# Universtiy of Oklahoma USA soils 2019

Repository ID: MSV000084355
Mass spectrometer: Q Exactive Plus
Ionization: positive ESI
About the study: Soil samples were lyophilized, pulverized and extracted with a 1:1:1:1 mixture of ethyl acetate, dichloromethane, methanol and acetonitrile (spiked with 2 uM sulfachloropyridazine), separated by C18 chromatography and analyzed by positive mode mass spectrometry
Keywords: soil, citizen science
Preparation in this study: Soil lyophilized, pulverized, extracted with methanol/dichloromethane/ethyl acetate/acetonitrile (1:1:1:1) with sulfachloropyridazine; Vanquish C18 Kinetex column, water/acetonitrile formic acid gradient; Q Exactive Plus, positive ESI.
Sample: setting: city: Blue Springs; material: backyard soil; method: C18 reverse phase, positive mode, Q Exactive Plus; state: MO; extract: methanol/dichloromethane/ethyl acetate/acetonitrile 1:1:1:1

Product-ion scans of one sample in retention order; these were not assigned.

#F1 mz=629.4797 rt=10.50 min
# Product m/z	abundance
53.003	5
57.071	34
170.036	8
174.031	5
226.100	7
250.062	78
302.056	5
306.124	60
362.188	48
418.250	87
474.312	89
530.375	79
586.439	100
594.910	5

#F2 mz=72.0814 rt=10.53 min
# Product m/z	abundance
53.039	1
54.035	1
55.019	5
55.055	27
56.050	2
57.058	11
70.066	1
72.081	100

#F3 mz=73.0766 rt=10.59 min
# Product m/z	abundance
56.050	65
56.058	8
58.061	1
73.077	100

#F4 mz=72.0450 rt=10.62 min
# Product m/z	abundance
53.039	3
54.034	2
55.019	17
55.055	100
56.050	6
57.058	39
70.066	5
72.045	38

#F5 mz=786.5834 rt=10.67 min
# Product m/z	abundance
344.085	2
376.136	3
426.220	2
432.198	10
450.210	18
488.262	4
500.426	2
506.273	3
544.325	10
562.335	33
598.646	2
674.459	14
754.886	3
786.583	100

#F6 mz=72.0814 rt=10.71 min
# Product m/z	abundance
53.039	1
54.035	1
55.019	4
55.055	27
56.050	2
57.058	11
70.066	1
72.081	100

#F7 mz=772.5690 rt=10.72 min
# Product m/z	abundance
106.027	7
156.927	6
175.871	6
209.762	7
335.218	65
391.282	31
519.365	14
772.568	100

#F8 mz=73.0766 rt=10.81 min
# Product m/z	abundance
56.050	70
58.061	1
71.001	1
73.077	100

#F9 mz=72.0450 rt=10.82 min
# Product m/z	abundance
53.039	5
54.035	3
55.019	22
55.055	100
56.050	9
57.058	41
70.066	4
72.045	39

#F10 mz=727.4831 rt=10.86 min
# Product m/z	abundance
166.886	4
197.887	4
464.083	4
629.982	5
727.479	100

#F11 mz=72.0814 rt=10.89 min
# Product m/z	abundance
53.039	1
54.035	1
55.019	4
55.055	28
56.050	2
57.058	11
70.066	2
72.081	100

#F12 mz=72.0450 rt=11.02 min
# Product m/z	abundance
53.039	5
54.035	3
55.019	20
55.055	100
56.050	7
57.058	42
70.066	5
72.045	38

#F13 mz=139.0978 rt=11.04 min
# Product m/z	abundance
55.055	13
56.050	21
57.045	11
57.054	7
70.066	16
72.081	7
80.050	7
97.076	39
98.048	15
98.072	17
112.087	14
122.071	45
122.079	7
139.098	100

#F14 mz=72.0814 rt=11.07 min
# Product m/z	abundance
53.039	1
55.019	7
55.055	29
56.050	3
57.058	12
70.066	1
72.081	100

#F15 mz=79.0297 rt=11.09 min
# Product m/z	abundance
52.019	100
63.998	2
66.035	2
79.030	14

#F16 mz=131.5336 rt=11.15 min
# Product m/z	abundance
69.071	4
70.029	2
72.081	3
73.046	2
73.085	2
86.097	100
88.005	3
91.029	2
105.045	5

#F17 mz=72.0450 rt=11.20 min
# Product m/z	abundance
53.039	4
54.035	3
55.019	22
55.055	100
56.050	8
57.058	45
70.066	5
72.045	39

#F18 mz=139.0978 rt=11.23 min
# Product m/z	abundance
56.050	14
57.046	10
69.045	8
72.081	12
80.050	8
81.045	13
96.081	8
97.076	33
98.048	13
98.072	15
112.087	15
122.071	48
122.096	9
139.098	100

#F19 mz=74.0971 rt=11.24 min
# Product m/z	abundance
56.050	28
57.034	2
57.045	1
57.070	1
74.097	100

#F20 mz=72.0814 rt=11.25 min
# Product m/z	abundance
53.039	1
54.035	1
55.019	6
55.055	27
56.050	2
57.058	11
70.066	1
72.081	100

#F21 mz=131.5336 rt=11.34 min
# Product m/z	abundance
58.074	3
69.071	4
86.060	2
86.097	100
91.030	3
105.045	4
110.919	2

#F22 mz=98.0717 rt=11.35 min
# Product m/z	abundance
54.035	4
55.055	1
56.050	7
57.045	13
57.053	2
70.066	2
71.061	5
71.069	3
81.045	13
81.053	2
81.070	1
83.056	1
98.072	100

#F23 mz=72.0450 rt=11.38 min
# Product m/z	abundance
53.039	6
55.019	21
55.055	100
56.050	7
57.058	41
70.066	5
72.045	37

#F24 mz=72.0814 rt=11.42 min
# Product m/z	abundance
53.039	1
54.035	1
55.019	8
55.055	30
56.050	2
57.058	12
70.066	1
72.081	100

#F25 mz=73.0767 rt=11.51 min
# Product m/z	abundance
56.050	73
58.061	1
73.077	100

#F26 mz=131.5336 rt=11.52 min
# Product m/z	abundance
69.071	4
72.045	2
72.081	4
86.059	2
86.097	100
91.029	5
105.045	3
125.963	2

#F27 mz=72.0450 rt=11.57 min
# Product m/z	abundance
53.039	4
54.035	2
55.019	24
55.055	100
56.050	7
57.058	43
70.066	5
72.045	38

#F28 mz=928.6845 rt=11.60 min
# Product m/z	abundance
71.086	3
242.153	6
270.149	9
288.160	8
298.142	6
316.154	8
362.159	6
402.151	3
420.160	3
532.284	13
644.410	19
756.539	9
868.656	3
928.682	100

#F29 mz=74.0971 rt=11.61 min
# Product m/z	abundance
56.050	25
57.034	1
57.071	1
74.097	100

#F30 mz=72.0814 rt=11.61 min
# Product m/z	abundance
53.039	1
54.035	1
55.019	7
55.055	29
56.050	2
57.058	11
70.066	1
72.081	100

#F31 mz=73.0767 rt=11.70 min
# Product m/z	abundance
56.050	87
58.061	2
73.077	100

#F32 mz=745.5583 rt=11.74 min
# Product m/z	abundance
71.959	2
316.999	2
333.825	2
345.823	2
409.183	12
521.310	15
612.696	2
633.431	9
745.556	100

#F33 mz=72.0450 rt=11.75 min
# Product m/z	abundance
53.039	5
54.035	3
55.019	25
55.055	100
56.050	8
57.058	41
70.066	5
72.045	37

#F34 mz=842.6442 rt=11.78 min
# Product m/z	abundance
71.084	6
376.137	14
394.147	13
488.262	25
506.271	26
587.345	3
600.384	4
618.392	37
730.519	15
842.644	100

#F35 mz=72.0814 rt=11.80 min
# Product m/z	abundance
53.039	1
54.035	1
55.019	7
55.055	28
56.050	2
57.058	11
70.066	2
72.081	100

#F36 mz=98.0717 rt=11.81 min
# Product m/z	abundance
54.035	4
55.055	1
56.050	7
57.045	13
57.053	3
70.066	3
71.061	5
71.069	2
81.045	16
81.052	2
81.070	1
83.056	1
98.072	100

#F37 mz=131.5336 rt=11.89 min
# Product m/z	abundance
58.074	4
69.070	4
71.011	5
75.100	2
86.097	100
91.029	4
100.009	2
105.045	4
111.940	2

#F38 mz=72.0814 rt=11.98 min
# Product m/z	abundance
53.039	1
54.035	1
55.019	4
55.055	28
56.050	3
57.058	11
70.066	1
72.081	100

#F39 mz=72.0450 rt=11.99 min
# Product m/z	abundance
53.039	4
54.035	3
55.019	17
55.055	100
56.050	8
57.058	35
70.066	3
72.045	39

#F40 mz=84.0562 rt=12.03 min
# Product m/z	abundance
56.050	38
57.054	72
67.030	2
67.055	2
69.058	1
84.056	100

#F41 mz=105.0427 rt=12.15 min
# Product m/z	abundance
60.958	100
70.949	18
81.015	25
81.950	7
93.024	9
105.045	10

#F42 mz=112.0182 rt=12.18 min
# Product m/z	abundance
70.942	2
71.069	2
79.997	5
88.005	8
88.953	1
89.002	100
91.006	1
97.010	2
98.008	59
100.014	2
100.957	1
101.012	2
107.013	2
112.018	5

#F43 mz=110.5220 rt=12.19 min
# Product m/z	abundance
55.935	2
68.994	1
72.938	7
77.999	14
87.004	100
88.005	18
90.948	4
96.010	10
97.010	7
99.014	5
108.959	1

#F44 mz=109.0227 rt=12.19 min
# Product m/z	abundance
65.993	3
70.942	6
71.941	3
74.998	4
77.002	12
84.003	1
86.007	100
88.953	2
95.012	12
98.014	12
109.023	7

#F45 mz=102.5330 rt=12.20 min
# Product m/z	abundance
52.071	1
56.965	100
58.961	1
70.013	12
79.018	37
88.023	16

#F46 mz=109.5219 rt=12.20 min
# Product m/z	abundance
68.994	1
72.938	5
77.999	14
86.007	3
87.004	100
90.948	3
96.010	11

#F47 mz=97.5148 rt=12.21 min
# Product m/z	abundance
56.943	4
56.965	100
57.045	2
70.066	2

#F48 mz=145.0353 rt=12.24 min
# Product m/z	abundance
60.987	2
62.930	42
78.998	2
80.940	2
84.960	1
97.008	3
103.956	13
104.009	1
121.966	100
122.019	31
131.962	1
140.029	1
145.035	5

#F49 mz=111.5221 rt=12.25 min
# Product m/z	abundance
52.980	6
56.965	8
88.005	100
89.002	39
97.010	66
98.008	16

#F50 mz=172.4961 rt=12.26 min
# Product m/z	abundance
80.993	4
88.953	12
90.904	25
99.004	30
104.009	6
107.951	5
122.019	100
130.966	9
131.930	17
132.003	38
145.035	16
148.977	8
149.940	28
150.014	95

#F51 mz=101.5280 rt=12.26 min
# Product m/z	abundance
56.965	100
59.061	2
61.008	2
70.013	20
79.018	51
88.023	13
97.992	1

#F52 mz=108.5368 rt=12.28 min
# Product m/z	abundance
56.965	3
70.942	5
77.002	14
85.007	2
86.007	100
88.953	4
95.012	12

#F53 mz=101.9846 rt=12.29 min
# Product m/z	abundance
56.965	100
70.013	12
79.018	48
88.024	19
97.029	1

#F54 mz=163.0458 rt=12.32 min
# Product m/z	abundance
76.928	3
80.946	3
84.960	11
102.971	1
105.034	1
116.966	5
121.957	2
122.019	6
128.951	1
138.034	6
139.982	9
140.030	100
158.961	1
163.046	58

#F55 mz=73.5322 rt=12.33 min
# Product m/z	abundance
54.770	4
56.050	100
56.260	4
57.034	22
58.522	3
63.049	4
71.030	10
71.673	8

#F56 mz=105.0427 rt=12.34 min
# Product m/z	abundance
60.958	100
70.950	14
81.015	11
90.020	6
93.024	5
95.050	5
105.045	16

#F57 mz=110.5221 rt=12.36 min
# Product m/z	abundance
55.935	1
56.966	5
60.045	2
72.938	7
77.999	14
79.018	2
87.004	100
88.005	26
88.023	4
90.948	4
96.010	11
97.010	12
99.014	4
108.959	2

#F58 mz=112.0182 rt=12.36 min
# Product m/z	abundance
56.965	10
56.993	2
57.062	2
61.040	2
67.977	2
68.008	4
70.942	10
77.013	14
86.018	7
88.005	4
89.002	100
98.008	58
107.013	3
112.018	2

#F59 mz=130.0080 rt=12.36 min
# Product m/z	abundance
59.061	2
60.958	4
60.987	3
74.024	3
78.998	19
84.045	12
84.081	4
88.953	45
97.008	100
102.013	5
106.963	8
120.024	38
124.973	2
130.008	5

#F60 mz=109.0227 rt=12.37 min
# Product m/z	abundance
56.965	5
67.055	3
70.942	4
71.941	4
74.998	5
77.002	12
81.070	1
84.003	1
86.007	100
88.953	2
95.012	10
95.031	1
98.014	10
109.023	3
